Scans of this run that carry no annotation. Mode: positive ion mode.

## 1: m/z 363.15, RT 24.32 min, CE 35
(135.97 5)
(146.99 1)
(165.00 7)
(181.95 100)
(183.07 2)
(317.20 2)
(345.29 1)

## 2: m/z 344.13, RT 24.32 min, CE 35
(326.11 100)

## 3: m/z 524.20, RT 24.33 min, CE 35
(164.90 14)
(181.95 100)
(319.15 1)
(344.14 4)
(361.79 2)
(392.95 2)
(433.89 2)

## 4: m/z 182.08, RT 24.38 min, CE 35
(135.92 26)
(164.87 100)

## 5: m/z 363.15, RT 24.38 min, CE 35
(136.00 4)
(146.89 1)
(164.95 12)
(181.94 100)
(182.95 1)
(316.18 4)
(317.20 2)

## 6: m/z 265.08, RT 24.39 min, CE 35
(118.88 85)
(135.85 100)
(202.02 2)
(246.99 3)
(248.02 11)

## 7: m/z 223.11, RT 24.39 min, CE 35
(145.16 1)
(148.99 2)
(150.19 1)
(176.96 6)
(178.56 2)
(181.03 3)
(187.18 3)
(192.96 1)
(194.97 14)
(204.94 18)
(205.98 10)
(206.96 100)
(209.03 11)
(214.18 1)

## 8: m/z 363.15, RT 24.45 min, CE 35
(135.93 4)
(165.00 10)
(181.95 100)
(316.14 3)
(317.14 2)

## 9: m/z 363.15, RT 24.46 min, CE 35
(164.97 10)
(166.08 6)
(181.98 57)
(182.97 100)
(208.97 4)
(217.10 37)
(235.11 3)
(262.90 3)
(270.88 4)
(318.16 15)
(319.19 8)
(320.11 33)
(346.12 15)
(355.32 5)

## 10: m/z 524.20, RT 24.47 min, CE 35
(165.00 19)
(181.95 100)
(344.05 2)
(361.86 4)
(506.11 2)

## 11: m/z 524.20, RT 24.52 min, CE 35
(164.99 17)
(181.92 100)
(182.58 1)
(342.66 1)
(343.53 1)
(344.18 1)
(361.67 2)
(506.25 1)

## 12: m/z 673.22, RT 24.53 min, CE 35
(244.85 14)
(403.90 15)
(466.20 18)
(469.31 29)
(470.69 16)
(489.09 27)
(491.11 10)
(492.18 100)
(527.03 14)
(538.53 15)
(543.97 44)
(556.22 19)
(631.52 17)
(655.46 53)

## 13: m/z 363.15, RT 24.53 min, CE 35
(164.94 12)
(165.88 12)
(182.00 100)
(182.97 79)
(217.08 34)
(273.99 5)
(318.07 11)
(318.79 6)
(320.14 40)
(328.98 5)
(330.24 6)
(346.38 7)
(347.32 8)
(355.19 3)

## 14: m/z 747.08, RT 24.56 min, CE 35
(286.17 15)
(340.37 21)
(469.31 100)
(518.06 23)
(585.17 43)
(617.26 40)
(656.44 72)
(711.43 18)
(728.46 16)
(729.24 37)

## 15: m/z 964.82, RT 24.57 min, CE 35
(651.61 28)
(666.04 31)
(675.52 21)
(727.35 32)
(739.20 29)
(831.87 19)
(946.93 100)

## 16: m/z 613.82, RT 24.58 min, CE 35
(264.26 13)
(272.29 17)
(350.57 18)
(355.13 80)
(422.09 14)
(432.09 48)
(433.12 22)
(484.09 100)
(485.08 30)
(550.13 53)
(551.14 19)
(567.87 27)
(595.01 31)
(596.46 46)

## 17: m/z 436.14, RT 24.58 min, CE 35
(216.98 7)
(307.04 4)
(328.18 1)
(346.08 100)

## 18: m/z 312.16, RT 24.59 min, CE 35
(131.99 100)
(181.01 3)
(182.11 2)
(183.04 3)
(212.97 1)
(221.04 1)
(252.12 1)
(255.18 2)
(271.05 4)
(281.51 2)
(284.04 3)
(293.28 1)
(294.15 13)
(295.15 1)

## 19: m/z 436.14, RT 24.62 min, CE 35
(217.02 6)
(307.05 4)
(346.10 100)

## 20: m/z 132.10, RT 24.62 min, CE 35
(85.84 100)

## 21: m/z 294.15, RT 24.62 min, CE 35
(248.08 1)
(276.09 100)

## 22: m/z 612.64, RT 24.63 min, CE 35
(355.12 84)
(414.15 24)
(449.25 34)
(456.20 30)
(466.15 63)
(480.72 85)
(481.38 26)
(484.26 100)
(513.82 29)
(519.04 37)
(551.53 32)
(552.47 39)
(568.31 41)
(595.17 83)

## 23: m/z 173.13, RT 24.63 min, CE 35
(58.96 5)
(80.83 7)
(86.11 7)
(108.90 6)
(114.05 6)
(115.08 4)
(116.97 9)
(126.87 22)
(127.92 8)
(130.87 11)
(131.91 100)
(144.98 33)
(155.03 57)
(155.99 6)

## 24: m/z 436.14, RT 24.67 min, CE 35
(216.94 6)
(307.11 3)
(328.18 1)
(346.06 100)

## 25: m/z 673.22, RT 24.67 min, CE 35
(327.20 11)
(373.78 20)
(463.10 10)
(486.27 23)
(492.32 83)
(498.14 8)
(527.31 22)
(540.31 5)
(541.98 100)
(586.21 26)
(597.49 11)
(609.37 10)
(637.46 16)
(655.74 43)

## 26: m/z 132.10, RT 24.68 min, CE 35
(85.87 100)

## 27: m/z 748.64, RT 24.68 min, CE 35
(405.16 35)
(412.02 23)
(475.38 45)
(484.01 33)
(523.09 100)
(542.34 35)
(567.17 29)
(617.24 35)
(633.95 65)
(640.35 47)
(658.18 74)
(667.97 35)
(674.28 27)
(730.29 49)

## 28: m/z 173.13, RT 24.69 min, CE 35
(58.95 9)
(94.83 12)
(96.76 9)
(98.98 9)
(112.02 6)
(116.99 8)
(127.07 33)
(128.04 6)
(129.78 6)
(131.00 17)
(131.86 100)
(145.04 37)
(154.94 50)
(155.98 28)

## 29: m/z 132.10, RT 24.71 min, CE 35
(85.86 100)

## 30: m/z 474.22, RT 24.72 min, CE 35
(289.00 3)
(294.01 4)
(298.91 1)
(311.61 5)
(324.47 1)
(325.08 2)
(340.15 13)
(342.94 3)
(345.00 3)
(384.14 100)
(428.14 1)
(438.20 2)
(456.20 6)
(457.34 1)

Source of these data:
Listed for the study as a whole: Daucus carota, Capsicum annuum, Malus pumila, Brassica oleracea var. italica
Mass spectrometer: LTQ-FT (Thermo Fisher Scientific)
Sample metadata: tissue: peeled bulb; isolate: KDRI2022_SE62_KP012; organism: Allium cepa
Data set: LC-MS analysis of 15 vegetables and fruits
